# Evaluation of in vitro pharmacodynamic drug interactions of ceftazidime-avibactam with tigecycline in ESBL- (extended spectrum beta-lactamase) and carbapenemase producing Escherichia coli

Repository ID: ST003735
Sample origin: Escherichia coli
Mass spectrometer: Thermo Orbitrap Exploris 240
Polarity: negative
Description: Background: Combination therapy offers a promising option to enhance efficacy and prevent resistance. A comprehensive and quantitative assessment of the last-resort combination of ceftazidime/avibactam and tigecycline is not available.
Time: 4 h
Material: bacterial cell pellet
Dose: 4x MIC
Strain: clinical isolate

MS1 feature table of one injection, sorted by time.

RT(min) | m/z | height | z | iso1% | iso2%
7.97 | 166.8365 | 4.3e5 | - | - | -
7.97 | 87.0089 | 2.3e5 | - | - | -
7.97 | 159.8454 | 2.0e5 | - | - | -
7.97 | 300.9682 | 1.5e5 | - | - | -
7.97 | 178.9785 | 1.1e5 | - | - | -
7.97 | 147.0680 | 8.9e4 | - | - | -
7.98 | 162.8426 | 1.9e6 | - | - | -
7.98 | 164.8398 | 1.8e6 | - | - | -
7.98 | 159.9057 | 1.3e6 | 1 | 8 | 10
7.98 | 166.8351 | 7.0e5 | 1 | 21 | 49
7.98 | 136.8919 | 3.4e5 | - | - | -
7.98 | 194.9061 | 3.3e5 | - | - | -
7.98 | 161.8426 | 2.9e5 | - | - | -
7.98 | 176.9812 | 2.3e5 | - | - | -
7.98 | 179.9558 | 1.7e5 | 1 | 12 | 49
7.98 | 135.8950 | 1.2e5 | - | - | -
7.98 | 142.0512 | 1.1e5 | - | - | -
7.98 | 169.8317 | 9.9e4 | - | - | -
7.98 | 186.1137 | 8.2e4 | - | - | -
7.99 | 61.0182 | 1.7e6 | - | - | -
7.99 | 174.8292 | 1.6e6 | - | - | -
7.99 | 164.8363 | 1.1e6 | - | - | -
7.99 | 134.8949 | 1.0e6 | - | - | -
7.99 | 174.8274 | 6.4e5 | 1 | 22 | 90
7.99 | 186.9249 | 5.6e5 | - | - | -
7.99 | 134.8651 | 5.2e5 | - | - | -
7.99 | 269.2124 | 2.8e5 | 1 | 19 | -
7.99 | 158.8470 | 2.5e5 | - | - | -
7.99 | 206.9747 | 2.0e5 | - | - | -
7.99 | 210.9465 | 1.4e5 | - | - | -
7.99 | 115.0402 | 1.3e5 | - | - | -
7.99 | 187.0726 | 1.3e5 | - | - | -
7.99 | 300.7490 | 9.1e4 | - | - | -
7.99 | 191.8586 | 8.8e4 | - | - | -
7.99 | 177.9034 | 7.5e4 | - | - | -
7.99 | 112.8962 | 7.0e4 | - | - | -
8.00 | 257.8194 | 2.3e6 | - | - | -
8.00 | 255.8223 | 2.1e6 | - | - | -
8.00 | 199.8052 | 1.4e6 | 1 | 3 | -
8.00 | 259.8164 | 7.7e5 | - | - | -
8.00 | 108.9021 | 6.6e5 | - | - | -
8.00 | 170.0921 | 5.5e5 | - | - | -
8.00 | 153.8689 | 4.3e5 | - | - | -
8.00 | 261.8927 | 3.0e5 | - | - | -
8.00 | 134.8663 | 2.8e5 | - | - | -
8.00 | 219.8456 | 2.6e5 | - | - | -
8.00 | 263.8896 | 2.4e5 | - | - | -
8.00 | 189.8616 | 2.1e5 | - | - | -
8.00 | 136.8635 | 1.8e5 | - | - | -
8.00 | 221.8426 | 1.8e5 | - | - | -
8.00 | 297.8694 | 1.8e5 | - | - | -
8.00 | 187.8613 | 1.7e5 | - | - | -
8.00 | 299.8665 | 1.7e5 | - | - | -
8.00 | 119.9471 | 1.5e5 | - | - | -
8.00 | 316.7230 | 1.3e5 | - | - | -
8.00 | 258.8191 | 1.2e5 | - | - | -
8.00 | 193.8158 | 1.2e5 | - | - | -
8.00 | 169.8341 | 1.1e5 | - | - | -
8.00 | 61.9873 | 1.0e5 | - | - | -
8.00 | 232.8540 | 9.2e4 | - | - | -
8.00 | 189.8583 | 8.5e4 | - | - | -
8.00 | 157.0872 | 8.3e4 | - | - | -
8.00 | 318.7203 | 8.1e4 | - | - | -
8.00 | 178.8234 | 8.0e4 | - | - | -
8.00 | 314.7260 | 7.4e4 | - | - | -
8.00 | 194.9559 | 7.2e4 | - | - | -
8.01 | 132.8680 | 7.6e5 | - | - | -
8.01 | 110.8992 | 4.0e5 | - | - | -
8.01 | 146.9662 | 2.6e5 | - | - | -
8.01 | 332.6972 | 1.6e5 | - | - | -
8.01 | 202.0265 | 1.5e5 | 1 | 23 | -
8.01 | 102.0562 | 1.4e5 | - | - | -
8.01 | 367.8931 | 1.4e5 | - | - | -
8.01 | 297.2437 | 1.3e5 | 1 | 24 | -
8.01 | 105.9896 | 1.2e5 | - | - | -
8.01 | 123.9023 | 1.1e5 | - | - | -
8.01 | 118.9697 | 9.3e4 | - | - | -
8.01 | 213.8800 | 9.0e4 | - | - | -
8.01 | 202.0292 | 8.9e4 | - | - | -
8.01 | 256.7675 | 8.0e4 | - | - | -
8.01 | 258.7645 | 7.6e4 | - | - | -
8.01 | 85.9997 | 7.4e4 | - | - | -
8.01 | 334.6944 | 7.3e4 | - | - | -
8.03 | 116.9727 | 2.8e5 | - | - | -
8.03 | 203.0233 | 2.0e5 | - | - | -
8.03 | 94.9655 | 8.4e4 | - | - | -
8.03 | 162.9826 | 8.2e4 | - | - | -
8.03 | 135.9211 | 7.8e4 | - | - | -
8.03 | 271.2281 | 6.9e4 | - | - | -
8.04 | 83.0252 | 8.9e5 | - | - | -
8.04 | 101.0245 | 1.5e5 | - | - | -
8.04 | 231.0357 | 1.2e5 | - | - | -
8.04 | 106.0412 | 7.3e4 | - | - | -
8.05 | 304.8562 | 1.1e5 | - | - | -
8.05 | 404.8311 | 9.2e4 | - | - | -
8.05 | 266.0785 | 8.5e4 | - | - | -
8.05 | 235.1215 | 7.3e4 | - | - | -
8.06 | 502.8078 | 9.5e4 | - | - | -
8.06 | 306.8536 | 8.3e4 | - | - | -
8.07 | 402.8337 | 1.2e5 | - | - | -
8.07 | 500.8104 | 9.8e4 | - | - | -
8.07 | 410.9040 | 8.5e4 | - | - | -
8.08 | 240.9698 | 1.1e5 | - | - | -
8.08 | 818.7853 | 8.2e4 | - | - | -
8.08 | 820.7832 | 7.3e4 | - | - | -
8.09 | 328.9008 | 9.6e5 | 1 | 10 | 45
8.09 | 426.8780 | 8.5e5 | 1 | 9 | 62
8.09 | 396.9801 | 2.1e5 | - | - | -
8.09 | 230.9235 | 1.8e5 | - | - | -
8.09 | 453.8971 | 9.1e4 | - | - | -
8.09 | 598.7868 | 8.5e4 | - | - | -
8.09 | 608.8162 | 7.8e4 | - | - | -
8.09 | 626.8271 | 7.7e4 | - | - | -
8.09 | 528.8504 | 7.4e4 | - | - | -
8.10 | 646.8757 | 1.2e6 | 1 | 18 | 45
8.10 | 436.9068 | 9.4e5 | 1 | 9 | 28
8.10 | 338.9297 | 9.3e5 | 1 | 7 | 24
8.10 | 434.9485 | 6.2e5 | 1 | 12 | 29
8.10 | 524.8546 | 5.1e5 | 1 | 13 | 63
8.10 | 534.8835 | 5.0e5 | 1 | 11 | 36
8.10 | 622.8313 | 3.0e5 | 1 | 18 | 71
8.10 | 532.9253 | 3.0e5 | 1 | 12 | 32
8.10 | 238.9941 | 2.9e5 | - | - | -
8.10 | 240.9524 | 2.6e5 | - | - | -
8.10 | 299.0026 | 2.4e5 | - | - | -
8.10 | 494.9568 | 1.9e5 | 1 | 25 | 37
8.10 | 454.9180 | 1.9e5 | - | - | -
8.10 | 552.8946 | 1.6e5 | - | - | -
8.10 | 722.8060 | 1.5e5 | 1 | 14 | 22
8.10 | 720.8080 | 1.5e5 | - | - | -
8.10 | 650.8716 | 1.2e5 | - | - | -
8.10 | 730.8373 | 1.2e5 | - | - | -
8.10 | 430.8733 | 1.1e5 | - | - | -
8.10 | 510.9343 | 1.1e5 | 1 | 24 | 21
8.10 | 314.8852 | 8.4e4 | - | - | -
8.10 | 728.8787 | 7.5e4 | - | - | -
8.10 | 332.8962 | 7.3e4 | - | - | -
8.11 | 61.0181 | 1.9e6 | - | - | -
8.11 | 744.8528 | 4.0e5 | 1 | 16 | 52
8.11 | 632.8602 | 3.0e5 | 1 | 12 | 40
8.11 | 630.9017 | 1.4e5 | 1 | 19 | 41
8.11 | 842.8289 | 1.3e5 | 1 | 25 | 64
8.11 | 118.9309 | 1.2e5 | - | - | -
8.11 | 412.8625 | 9.7e4 | - | - | -
8.11 | 355.9200 | 8.4e4 | - | - | -
8.11 | 408.9119 | 8.2e4 | - | - | -
8.12 | 314.9804 | 1.5e5 | - | - | -
8.12 | 510.8390 | 7.5e4 | - | - | -
8.12 | 391.1536 | 7.0e4 | - | - | -
8.13 | 159.9655 | 1.9e5 | - | - | -
8.13 | 156.9966 | 1.5e5 | - | - | -
8.13 | 356.9416 | 1.3e5 | - | - | -
8.14 | 336.9714 | 5.4e5 | 1 | 11 | -
8.14 | 412.9578 | 1.5e5 | - | - | -
8.15 | 61.0183 | 2.0e6 | - | - | -
8.15 | 158.9952 | 3.5e5 | - | - | -
8.15 | 322.9557 | 8.4e4 | - | - | -
8.16 | 420.9330 | 9.7e4 | - | - | -
8.18 | 235.9739 | 2.4e5 | 1 | 7 | -
8.19 | 179.0383 | 1.5e5 | - | - | -
8.20 | 61.0181 | 1.9e6 | - | - | -
8.20 | 221.0309 | 4.0e5 | 1 | 10 | -
8.20 | 352.2135 | 1.4e5 | 1 | 18 | -
8.22 | 234.9760 | 1.6e5 | - | - | -
8.23 | 127.0014 | 3.3e5 | 1 | 4 | -
8.23 | 73.0296 | 2.5e5 | - | - | -
8.23 | 134.0474 | 9.6e4 | - | - | -
8.25 | 201.0257 | 1.3e6 | - | - | -
8.27 | 217.0032 | 1.1e6 | 1 | 7 | -
8.29 | 61.9884 | 2.1e6 | - | - | -
8.30 | 61.0181 | 1.8e6 | - | - | -
8.31 | 73.0296 | 2.5e5 | - | - | -
8.31 | 125.9005 | 6.9e4 | - | - | -
8.32 | 61.0182 | 1.8e6 | - | - | -
8.32 | 89.0245 | 8.4e5 | - | - | -
8.32 | 83.0252 | 7.4e5 | 1 | 3 | -
8.32 | 143.9916 | 1.2e5 | - | - | -
8.32 | 105.9896 | 8.3e4 | - | - | -
8.33 | 162.9401 | 4.4e5 | - | - | -
8.33 | 136.8634 | 9.9e4 | - | - | -
8.34 | 123.9022 | 1.7e5 | - | - | -
8.35 | 61.0181 | 1.8e6 | - | - | -
8.35 | 116.9726 | 1.4e5 | - | - | -
8.35 | 179.0384 | 9.4e4 | - | - | -
8.36 | 132.8680 | 4.0e5 | - | - | -
8.37 | 73.0296 | 2.7e5 | - | - | -
8.40 | 61.0182 | 1.9e6 | - | - | -
8.42 | 83.0252 | 5.5e5 | - | - | -
8.44 | 132.8680 | 3.9e5 | - | - | -
8.44 | 75.0088 | 2.2e5 | - | - | -
8.45 | 180.9238 | 1.0e5 | - | - | -
8.45 | 215.0330 | 7.8e4 | - | - | -
8.46 | 73.0296 | 2.8e5 | - | - | -
8.46 | 136.8634 | 9.8e4 | - | - | -
8.47 | 250.9818 | 9.7e4 | - | - | -
8.50 | 60.0173 | 2.3e6 | - | - | -
8.51 | 61.0182 | 1.8e6 | - | - | -
8.51 | 201.0257 | 1.2e6 | - | - | -
8.54 | 73.0296 | 2.9e5 | - | - | -
8.55 | 85.9997 | 9.6e4 | - | - | -
